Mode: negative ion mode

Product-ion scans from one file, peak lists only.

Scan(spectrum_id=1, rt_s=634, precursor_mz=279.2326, peak_mz=np.array([279.2327]), y=np.array([100]))

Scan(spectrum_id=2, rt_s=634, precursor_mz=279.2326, peak_mz=np.array([279.2327]), y=np.array([100]))

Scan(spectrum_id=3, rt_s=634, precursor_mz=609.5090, peak_mz=np.array([279.2325,280.2358]), y=np.array([100,3]))

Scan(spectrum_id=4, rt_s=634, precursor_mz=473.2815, peak_mz=np.array([473.2822]), y=np.array([100]))

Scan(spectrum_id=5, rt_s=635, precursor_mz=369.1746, peak_mz=np.array([96.9611,369.1747]), y=np.array([3,100]))

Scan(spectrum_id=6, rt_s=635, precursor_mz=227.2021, peak_mz=np.array([227.2022]), y=np.array([100]))

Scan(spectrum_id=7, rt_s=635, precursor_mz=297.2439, peak_mz=np.array([253.2539,297.2440]), y=np.array([1,100]))

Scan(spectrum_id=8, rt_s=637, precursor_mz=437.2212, peak_mz=np.array([91.9812,119.9296,167.1766,198.8189,267.1964,279.2329,288.3173,395.2129,411.9866,437.2213]), y=np.array([2,1,1,1,2,12,1,2,1,100]))

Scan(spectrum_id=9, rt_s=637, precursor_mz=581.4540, peak_mz=np.array([224.0690,242.0799,279.2326,283.2639,508.3399,581.4545]), y=np.array([9,2,15,100,77,4]))

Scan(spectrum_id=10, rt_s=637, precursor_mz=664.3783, peak_mz=np.array([91.9813,141.0168,190.9527,279.2328,283.2644,508.3399,599.2449,662.1570]), y=np.array([2,100,2,2,3,4,2,2]))

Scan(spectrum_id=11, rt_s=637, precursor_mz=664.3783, peak_mz=np.array([91.9813,141.0168,190.9527,279.2328,283.2644,508.3399,599.2449,662.1570]), y=np.array([2,100,2,2,3,4,2,2]))

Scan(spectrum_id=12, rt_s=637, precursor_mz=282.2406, peak_mz=np.array([99.9965,157.0026,282.2416]), y=np.array([1,1,100]))

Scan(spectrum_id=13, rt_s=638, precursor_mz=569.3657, peak_mz=np.array([126.9053,224.0697,269.2491,270.2525,494.3260,495.3295]), y=np.array([100,7,62,32,31,31]))

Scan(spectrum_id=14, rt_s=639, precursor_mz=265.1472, peak_mz=np.array([96.9609,224.0615,265.1477]), y=np.array([10,1,100]))

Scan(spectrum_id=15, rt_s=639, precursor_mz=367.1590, peak_mz=np.array([96.9611,367.1590]), y=np.array([11,100]))

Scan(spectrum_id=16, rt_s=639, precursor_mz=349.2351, peak_mz=np.array([75.9636,266.2357,267.2325,280.3238,280.8623,285.8849,336.0854]), y=np.array([8,10,100,10,9,10,9]))

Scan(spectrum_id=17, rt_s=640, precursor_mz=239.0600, peak_mz=np.array([91.0230,96.9611,223.0288]), y=np.array([5,2,100]))

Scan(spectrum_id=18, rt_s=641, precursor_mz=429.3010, peak_mz=np.array([411.2910,429.3016]), y=np.array([3,100]))

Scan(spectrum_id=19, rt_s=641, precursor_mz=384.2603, peak_mz=np.array([104.0215,105.0175,157.9626,260.9368,271.7461,279.2327,280.2354,296.3243,303.2323,376.3424]), y=np.array([60,22,2,3,3,100,3,2,4,3]))

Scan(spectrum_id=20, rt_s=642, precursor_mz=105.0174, peak_mz=np.array([83.9399,87.9884,88.6145,101.8007,105.0174]), y=np.array([69,55,58,60,100]))

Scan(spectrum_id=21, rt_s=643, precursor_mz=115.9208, peak_mz=np.array([99.9269,115.9210]), y=np.array([38,100]))

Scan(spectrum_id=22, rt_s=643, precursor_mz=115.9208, peak_mz=np.array([99.9269,115.9210]), y=np.array([38,100]))

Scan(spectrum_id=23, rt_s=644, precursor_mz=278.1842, peak_mz=np.array([81.9133,149.9964,188.9876,261.2223,278.1843]), y=np.array([2,3,3,11,100]))

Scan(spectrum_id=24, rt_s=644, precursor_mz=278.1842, peak_mz=np.array([81.9133,149.9964,188.9876,261.2223,278.1843]), y=np.array([2,3,3,11,100]))

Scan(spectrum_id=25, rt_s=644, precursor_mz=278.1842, peak_mz=np.array([81.9133,149.9964,188.9876,261.2223,278.1843]), y=np.array([2,3,3,11,100]))

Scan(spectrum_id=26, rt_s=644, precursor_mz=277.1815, peak_mz=np.array([259.2070,277.1831]), y=np.array([8,100]))

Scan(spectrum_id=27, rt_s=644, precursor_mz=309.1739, peak_mz=np.array([76.0742,96.9608,111.9065,134.9926,204.9891,224.9950,228.0955,295.1200,302.3262,309.1740]), y=np.array([1,2,1,2,2,2,1,2,1,100]))

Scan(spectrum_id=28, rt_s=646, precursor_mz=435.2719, peak_mz=np.array([98.9299,105.0174,153.8695,222.2473,241.1801,279.2325,329.2478,391.3232,394.9737,427.9044]), y=np.array([5,45,6,6,9,34,100,8,9,6]))

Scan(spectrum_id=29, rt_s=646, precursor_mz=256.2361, peak_mz=np.array([255.2330,256.2363]), y=np.array([56,100]))

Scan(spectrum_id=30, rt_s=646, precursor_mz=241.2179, peak_mz=np.array([241.2178]), y=np.array([100]))

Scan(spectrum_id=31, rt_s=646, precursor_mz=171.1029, peak_mz=np.array([89.0252,125.0972,127.1131,153.0922,171.1030]), y=np.array([1,1,4,2,100]))

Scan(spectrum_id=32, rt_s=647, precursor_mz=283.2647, peak_mz=np.array([283.1104,283.1381,283.2648]), y=np.array([1,3,100]))

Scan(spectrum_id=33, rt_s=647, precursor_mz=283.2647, peak_mz=np.array([283.1104,283.1381,283.2648]), y=np.array([1,3,100]))

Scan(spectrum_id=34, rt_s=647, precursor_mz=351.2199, peak_mz=np.array([255.2326,256.2363]), y=np.array([100,6]))

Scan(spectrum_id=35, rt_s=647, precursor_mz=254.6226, peak_mz=np.array([96.9609,134.1095,151.9042,169.1236,237.2223]), y=np.array([100,7,9,10,39]))

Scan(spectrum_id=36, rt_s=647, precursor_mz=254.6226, peak_mz=np.array([96.9609,134.1095,151.9042,169.1236,237.2223]), y=np.array([100,7,9,10,39]))

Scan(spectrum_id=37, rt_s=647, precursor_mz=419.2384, peak_mz=np.array([89.1136,141.0168,165.9025,255.2327,256.2357,294.9806,337.2358,338.2397,375.3263,401.3048]), y=np.array([2,42,2,91,9,3,100,3,12,3]))

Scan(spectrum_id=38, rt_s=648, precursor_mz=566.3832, peak_mz=np.array([403.2621,492.3466,493.3512]), y=np.array([3,100,3]))

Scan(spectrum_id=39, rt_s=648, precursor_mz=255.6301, peak_mz=np.array([255.2329]), y=np.array([100]))

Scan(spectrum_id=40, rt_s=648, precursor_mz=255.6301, peak_mz=np.array([255.2329]), y=np.array([100]))

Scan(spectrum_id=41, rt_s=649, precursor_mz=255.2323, peak_mz=np.array([255.2329]), y=np.array([100]))

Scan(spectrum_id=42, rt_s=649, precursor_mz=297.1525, peak_mz=np.array([183.0116,297.1527]), y=np.array([2,100]))

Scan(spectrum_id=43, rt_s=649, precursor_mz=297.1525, peak_mz=np.array([183.0116,297.1527]), y=np.array([2,100]))

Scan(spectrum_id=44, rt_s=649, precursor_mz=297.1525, peak_mz=np.array([183.0116,297.1527]), y=np.array([2,100]))

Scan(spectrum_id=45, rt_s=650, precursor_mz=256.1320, peak_mz=np.array([96.9609,256.1323]), y=np.array([35,100]))

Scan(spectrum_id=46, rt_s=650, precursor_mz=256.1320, peak_mz=np.array([96.9609,256.1323]), y=np.array([35,100]))

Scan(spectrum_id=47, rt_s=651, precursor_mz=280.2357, peak_mz=np.array([89.0747,104.0128,115.9153,280.2361]), y=np.array([1,2,2,100]))

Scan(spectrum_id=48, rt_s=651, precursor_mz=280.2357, peak_mz=np.array([89.0747,104.0128,115.9153,280.2361]), y=np.array([1,2,2,100]))

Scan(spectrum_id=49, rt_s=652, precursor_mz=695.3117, peak_mz=np.array([107.1051,210.0034,263.7564,303.9136,398.9274,627.0737,628.8205,636.1128,648.0824,695.3121]), y=np.array([2,2,2,2,2,2,2,2,2,100]))

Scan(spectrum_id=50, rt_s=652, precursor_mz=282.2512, peak_mz=np.array([101.8804,103.9631,146.8326,163.0292,276.0104,282.2516]), y=np.array([2,2,2,2,2,100]))

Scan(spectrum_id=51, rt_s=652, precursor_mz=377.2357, peak_mz=np.array([281.2483,282.2518]), y=np.array([100,7]))

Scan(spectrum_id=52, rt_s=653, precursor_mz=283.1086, peak_mz=np.array([282.2517,283.1086,283.2545]), y=np.array([100,3,59]))

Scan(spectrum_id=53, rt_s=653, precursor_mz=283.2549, peak_mz=np.array([87.0252,135.0218,195.1994,283.2550]), y=np.array([2,2,2,100]))

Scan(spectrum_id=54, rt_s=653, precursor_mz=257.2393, peak_mz=np.array([87.0076,144.0321,195.0451,257.2391]), y=np.array([2,2,2,100]))

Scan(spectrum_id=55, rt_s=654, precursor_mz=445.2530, peak_mz=np.array([141.0169,281.2482,282.2516,363.2514,364.2553]), y=np.array([34,100,8,85,3]))

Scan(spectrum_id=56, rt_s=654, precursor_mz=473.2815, peak_mz=np.array([473.2820]), y=np.array([100]))

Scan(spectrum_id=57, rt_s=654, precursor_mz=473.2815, peak_mz=np.array([473.2820]), y=np.array([100]))

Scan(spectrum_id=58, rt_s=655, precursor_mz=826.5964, peak_mz=np.array([224.0697,259.2439,283.2647,303.2336,508.3416]), y=np.array([8,6,81,100,56]))

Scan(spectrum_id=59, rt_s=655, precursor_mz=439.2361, peak_mz=np.array([197.1540,215.1651,216.1685,223.1703,281.2481,297.2441,378.9809,397.2260,421.3312,439.2374]), y=np.array([2,29,1,1,9,1,1,1,5,100]))

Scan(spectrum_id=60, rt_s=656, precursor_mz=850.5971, peak_mz=np.array([224.0696,229.1964,242.0798,283.2437,283.2645,327.2336,508.3415,509.3432]), y=np.array([7,3,2,28,100,57,60,2]))
